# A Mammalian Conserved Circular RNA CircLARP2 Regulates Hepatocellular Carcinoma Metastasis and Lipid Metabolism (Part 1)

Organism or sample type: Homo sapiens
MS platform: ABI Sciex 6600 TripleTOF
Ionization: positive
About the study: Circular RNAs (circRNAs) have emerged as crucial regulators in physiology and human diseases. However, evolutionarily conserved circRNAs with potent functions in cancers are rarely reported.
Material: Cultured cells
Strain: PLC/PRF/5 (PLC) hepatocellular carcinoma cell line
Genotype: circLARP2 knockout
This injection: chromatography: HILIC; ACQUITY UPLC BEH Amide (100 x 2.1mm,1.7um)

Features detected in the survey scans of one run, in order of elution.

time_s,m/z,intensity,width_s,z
65,60.045,6.2e3,15,-
65,286.103,2.4e3,7,-
65,207.121,2.2e3,6,-
66,256.172,5.2e3,9,-
66,354.334,3.1e3,7,-
66,280.263,2.5e3,10,-
66,221.087,2.2e3,6,-
67,261.132,1.6e4,7,-
67,285.096,6.2e3,30,-
67,400.379,2.5e3,5,-
68,125.070,7.2e3,11,-
68,402.389,3.2e3,5,-
68,329.312,2.8e3,5,-
68,404.339,2.7e3,6,1
68,146.078,2.2e3,5,-
68,261.020,2.2e3,11,-
69,177.111,8.2e3,22,-
69,173.070,2.7e3,4,-
70,304.282,3.6e3,15,-
70,176.072,3.0e3,8,-
70,404.332,2.7e3,7,1
70,231.250,2.5e3,10,-
70,372.227,2.4e3,26,-
71,328.201,7.2e3,11,-
71,157.096,3.2e3,7,-
71,242.285,2.2e3,8,-
71,301.368,4.8e3,7,-
71,375.365,3.6e3,4,-
72,115.050,5.1e3,8,-
72,306.156,2.1e3,4,-
73,289.289,3.9e3,7,-
73,399.025,4.4e3,18,1
74,305.156,1.5e4,14,1
74,149.021,6.4e3,11,-
74,127.052,2.4e3,4,-
74,775.056,2.4e3,19,-
75,328.205,1.1e4,7,-
75,256.261,9.0e3,13,1
75,98.022,3.7e3,9,-
75,221.137,2.6e3,12,-
75,734.548,2.3e3,5,-
75,279.093,2.1e3,46,-
75,218.093,6.2e3,9,-
75,321.128,4.7e3,19,1
75,108.053,4.3e3,4,-
75,328.232,4.0e3,6,-
75,372.340,2.8e3,3,-
75,744.585,2.6e3,4,-
75,753.077,2.2e3,12,-
76,273.427,1.2e4,7,-
76,291.270,8.3e3,19,-
76,703.568,5.7e3,24,-
76,296.131,5.0e3,3,-
76,400.339,4.3e3,22,-
76,288.251,2.5e3,7,-
76,184.073,2.3e3,7,-
76,175.086,6.5e3,11,-
76,298.092,6.1e3,4,-
76,296.254,5.8e3,8,1
76,248.251,3.5e3,6,-
76,272.260,3.2e3,7,-
76,701.549,2.4e3,5,-
76,131.070,2.2e3,4,-
77,273.423,1.2e4,5,-
77,131.089,8.7e3,9,-
77,233.171,7.5e3,18,-
77,313.274,2.2e3,13,-
77,390.354,4.9e3,9,1
77,321.311,2.3e3,15,-
77,221.095,2.2e3,2,-
78,374.360,1.3e4,17,-
78,81.033,3.5e3,12,-
78,157.078,3.4e3,8,-
78,372.344,3.2e3,2,-
78,279.156,2.8e3,32,-
78,227.176,2.4e3,14,-
78,259.279,2.2e3,5,-
78,260.110,2.1e3,7,-
78,94.064,2.0e3,35,-
78,367.126,1.2e4,5,1
78,291.274,6.9e3,2,-
78,414.998,3.5e3,10,-
78,341.304,3.1e3,12,-
79,173.070,3.8e3,3,-
79,231.249,3.5e3,20,-
79,416.251,2.4e3,7,-
79,284.093,2.2e3,4,-
80,335.105,7.4e3,35,-
80,282.275,6.1e3,7,-
80,375.363,3.7e3,11,-
80,226.180,3.6e3,5,-
80,536.161,2.8e3,21,1
80,260.256,2.6e3,4,-
80,146.057,2.4e3,8,-
80,300.154,6.2e3,11,-
80,306.263,2.3e3,3,-
80,283.279,2.0e3,7,-
81,211.108,1.1e4,7,1
81,221.090,2.9e3,15,-
82,347.335,3.8e3,8,-
82,349.182,7.0e3,10,1
82,218.091,6.7e3,64,1
82,347.331,4.1e3,13,-
82,365.155,3.6e3,18,-
82,225.083,3.6e3,11,-
83,363.326,4.7e3,8,-
83,132.044,3.5e3,42,-
83,228.231,2.4e3,7,-
85,147.076,8.6e3,5,-
86,203.102,1.6e4,11,1
86,148.039,5.0e3,44,-
86,399.025,4.4e3,27,-
86,281.106,3.1e3,13,1
86,122.060,2.6e3,18,-
86,334.292,3.9e3,11,-
86,148.060,3.1e3,9,-
86,146.060,2.1e3,56,-
87,168.065,1.9e4,13,1
87,147.075,9.4e3,9,-
87,173.070,3.6e3,56,-
88,318.109,2.1e3,16,-
88,102.055,4.8e3,15,-
88,393.208,4.4e3,12,1
88,258.107,2.3e3,9,-
89,158.059,3.2e3,10,-
89,312.361,3.1e3,12,1
89,72.044,2.7e3,105,-
90,286.138,4.5e3,16,-
90,207.123,2.6e3,56,-
91,409.179,2.2e3,18,-
91,400.341,2.1e3,11,-
93,284.329,5.6e3,14,1
93,251.095,4.7e3,14,-
94,369.128,2.1e3,17,-
94,314.090,2.8e3,18,1
96,406.349,2.5e3,9,1
97,221.093,2.9e3,4,-
97,119.033,2.5e3,12,-
97,513.533,2.5e3,10,-
98,415.251,1.2e4,21,1
98,513.528,3.5e3,7,1
98,286.101,2.7e3,18,-
98,297.174,2.6e3,16,-
98,189.112,2.2e3,53,-
99,144.065,2.0e4,15,-
99,161.091,1.2e4,15,1
99,306.261,6.5e3,16,1
99,163.042,4.7e3,15,-
99,437.233,2.9e3,10,-
99,453.204,2.4e3,10,-
99,345.226,2.1e3,9,-
99,485.500,5.1e3,8,1
100,84.044,4.0e3,17,-
101,61.039,1.8e4,10,-
101,359.132,3.6e3,15,-
101,285.094,2.4e3,10,-
103,82.052,2.2e3,49,-
103,219.075,2.0e3,56,-
103,221.091,2.9e3,44,-
105,339.343,5.9e3,38,-
105,242.284,3.5e3,7,-
105,116.070,2.1e3,20,-
105,153.073,1.1e4,28,-
105,111.055,1.1e4,71,-
105,158.059,3.2e3,50,-
105,272.184,2.4e3,9,-
106,244.262,5.7e3,7,-
107,267.144,1.8e4,17,1
107,459.276,5.8e3,14,1
107,262.073,5.0e3,34,-
108,784.578,2.1e3,26,-
108,746.571,2.4e3,6,-
109,74.060,9.4e3,11,1
109,214.252,3.4e3,7,1
110,246.205,7.2e3,11,1
110,130.064,1.3e4,61,-
111,145.075,4.3e3,66,-
111,157.075,3.0e3,63,-
111,790.568,2.2e3,13,1
112,300.287,9.5e3,8,1
112,125.070,2.0e3,34,-
113,368.423,3.7e3,5,1
113,280.261,3.4e3,8,1
113,332.329,2.4e3,5,-
113,314.338,2.8e3,10,-
116,244.190,8.6e3,13,1
116,266.172,7.6e3,12,-
116,304.296,5.1e3,7,1
116,503.302,2.8e3,13,1
116,208.168,2.7e3,17,-
116,254.247,2.5e3,10,-
116,312.361,9.5e3,7,1
116,124.085,7.6e3,56,-
118,806.562,4.7e3,12,1
118,405.086,2.6e3,16,-
120,443.230,2.5e3,6,1
121,175.085,6.8e3,66,-
121,429.312,2.1e3,20,-
122,784.578,7.4e3,10,1
122,788.605,4.6e3,11,-
122,772.580,3.3e3,10,-
122,81.044,2.5e3,60,-
123,564.356,1.7e4,10,1
123,267.128,1.3e4,11,1
123,292.137,2.3e3,13,-
123,350.132,2.1e3,14,1
123,208.117,2.1e3,26,-
124,716.553,3.2e3,12,-
124,756.549,2.9e3,9,1
124,163.097,2.4e3,15,-
125,747.570,4.1e3,9,1
125,195.077,2.1e3,7,-
126,730.533,6.0e3,9,1
126,718.568,4.5e3,9,-
126,242.284,2.7e3,7,-
126,195.075,2.1e3,9,-
127,292.180,5.8e3,5,1
127,387.265,4.4e3,16,-
127,246.150,3.6e3,20,1
128,139.097,3.9e3,12,-
129,704.517,5.8e3,8,1
129,144.175,2.6e3,8,-
129,251.075,2.5e3,10,-
129,608.383,1.2e4,10,1
129,281.293,5.7e3,4,-
129,707.536,2.8e3,8,1
129,273.057,2.4e3,7,1
130,369.130,8.7e3,17,1
130,137.045,5.1e3,11,-
130,256.299,4.6e3,4,-
130,411.094,2.2e3,13,1
131,314.340,1.7e4,4,1
131,235.188,9.0e3,7,-
131,266.087,3.2e3,25,-
132,282.118,1.8e4,10,-
132,312.324,7.7e3,6,1
132,405.085,5.2e3,12,1
132,236.077,3.2e3,14,1
132,162.148,2.5e3,10,-
132,228.268,7.2e3,4,1
132,678.500,2.6e3,7,1
132,212.164,2.4e3,8,-
133,307.110,2.9e3,13,1
134,373.059,9.6e3,10,1
134,379.066,3.3e3,10,1
134,568.335,2.4e3,25,1
135,211.118,4.6e3,10,-
135,114.037,4.1e3,11,-
135,652.408,7.6e3,9,1
135,272.293,7.4e3,4,1
136,270.314,1.2e4,4,1
136,200.236,8.3e3,4,-
136,524.367,2.3e3,26,-
137,334.293,6.3e3,5,-
138,816.584,6.6e3,5,1
138,812.550,3.2e3,6,1
138,790.570,2.0e4,4,1
138,242.283,1.3e4,4,1
138,818.600,8.4e3,6,1
139,766.570,1.4e4,7,1
139,832.579,1.3e4,4,1
139,522.352,1.1e4,27,-
139,222.097,3.5e3,7,1
139,820.615,3.2e3,5,1
139,814.566,2.6e3,6,1
139,524.362,2.1e3,8,-
139,854.562,2.1e3,6,1
140,792.585,1.9e4,5,1
140,794.600,9.2e3,6,1
140,834.592,8.6e3,5,1
140,244.264,6.5e3,6,1
140,830.562,3.4e3,6,1
140,126.066,3.1e3,15,-
140,764.562,2.6e3,7,1
141,804.545,5.5e3,5,1
141,836.609,3.2e3,6,1
141,764.550,3.2e3,7,1
141,830.553,3.1e3,6,-
141,774.541,2.6e3,4,1
141,829.549,2.1e3,4,-
141,768.582,1.1e4,5,1
141,748.521,8.6e3,5,1
141,258.108,6.6e3,14,1
141,696.432,4.7e3,8,1
141,812.606,4.2e3,6,1
141,771.601,4.0e3,6,-
141,214.252,3.1e3,4,-
141,385.272,2.5e3,7,1
141,776.553,2.3e3,6,1
141,607.504,2.1e3,6,1
142,742.571,7.1e3,5,1
142,235.117,4.5e3,10,1
142,750.540,3.9e3,6,1
142,523.354,3.6e3,25,-
142,778.535,3.1e3,5,1
142,364.259,2.1e3,8,1
143,814.625,5.3e3,6,1
143,724.525,4.5e3,6,1
143,824.555,3.6e3,6,1
143,800.608,3.1e3,6,1
143,716.554,1.9e4,6,1
143,772.583,1.7e4,5,1
144,780.547,1.8e4,7,1
144,774.593,8.9e3,6,1
144,796.519,3.4e3,8,1
144,625.514,2.1e3,8,1
145,756.547,1.3e4,5,1
145,798.536,8.4e3,12,1
145,282.190,6.8e3,5,1
145,186.221,5.5e3,3,1
145,690.537,5.6e3,6,1
145,627.526,2.2e3,6,1
145,206.151,2.1e3,7,-
146,768.548,5.6e3,6,1
146,752.519,3.5e3,7,1
146,766.531,3.2e3,7,1
146,740.454,2.8e3,8,1
147,303.172,9.7e3,24,1
147,770.507,7.6e3,7,1
147,720.550,6.6e3,6,1
147,599.498,2.2e3,7,1
147,370.735,2.0e3,8,2
148,744.556,8.9e3,4,-
148,728.514,6.0e3,5,1
148,726.499,4.9e3,5,1
148,604.532,2.9e3,7,1
148,742.531,2.6e3,5,1
148,702.536,2.3e3,10,-
149,692.518,4.3e3,3,1
149,740.515,3.8e3,8,-
149,575.498,3.6e3,8,1
149,497.340,2.9e3,17,1
149,352.228,2.6e3,6,1
149,520.333,2.1e3,25,-
149,678.502,1.7e4,4,1
149,577.513,4.5e3,7,1
149,700.483,2.9e3,4,1
150,690.503,2.6e3,5,-
151,496.336,9.6e3,16,-
151,155.153,6.8e3,3,1
151,134.058,3.2e3,6,-
151,549.482,2.8e3,6,1
152,389.112,1.3e4,6,1
152,405.087,3.7e3,7,1
152,401.261,2.4e3,8,2
153,238.139,2.2e3,8,-
154,380.161,6.3e3,8,1
154,529.354,3.4e3,4,1
154,346.329,3.1e3,3,-
155,174.185,8.2e3,3,-
155,379.067,6.7e3,10,1
155,198.051,4.4e3,9,1
155,307.109,3.5e3,9,1
155,395.041,2.5e3,9,1
155,735.144,2.2e3,6,1
156,114.037,5.1e3,10,1
156,678.462,2.1e3,4,1
156,676.450,4.5e3,5,1
156,494.320,3.7e3,17,-
156,274.138,3.5e3,10,-
156,698.432,3.1e3,4,-
156,423.275,2.3e3,8,2
157,362.323,3.9e3,3,-
158,650.437,1.5e4,4,1
158,672.417,1.2e4,4,1
158,518.317,4.9e3,9,1
158,688.390,3.2e3,4,1
159,267.059,1.0e4,6,1
159,245.076,4.8e3,9,1
159,347.160,3.2e3,9,1
159,516.302,2.9e3,9,1
159,648.416,2.2e3,5,1
160,289.040,3.5e3,6,1
160,189.072,3.3e3,6,-
160,331.108,3.0e3,9,-
160,445.285,2.9e3,6,2
160,257.111,2.8e3,7,-
160,279.093,2.1e3,6,-
160,170.089,1.7e4,12,-
160,308.083,3.0e3,7,-
161,258.094,1.3e4,6,-
161,110.070,6.7e3,9,-
161,344.140,4.8e3,8,1
161,290.266,4.1e3,4,1
161,272.127,2.3e3,11,-
162,252.092,7.1e3,6,1
162,138.054,2.9e3,17,-
162,596.327,2.0e3,5,-
163,467.298,3.1e3,4,2
163,236.111,2.3e3,7,-
163,550.344,8.2e3,3,1
163,572.327,5.4e3,4,1
163,186.074,3.5e3,8,-
164,204.085,6.1e3,6,-
164,588.298,3.3e3,3,-
164,145.078,2.9e3,4,-
164,697.517,2.2e3,8,-
164,573.330,2.2e3,4,-
165,102.127,5.8e3,3,-
165,741.523,7.2e3,5,1
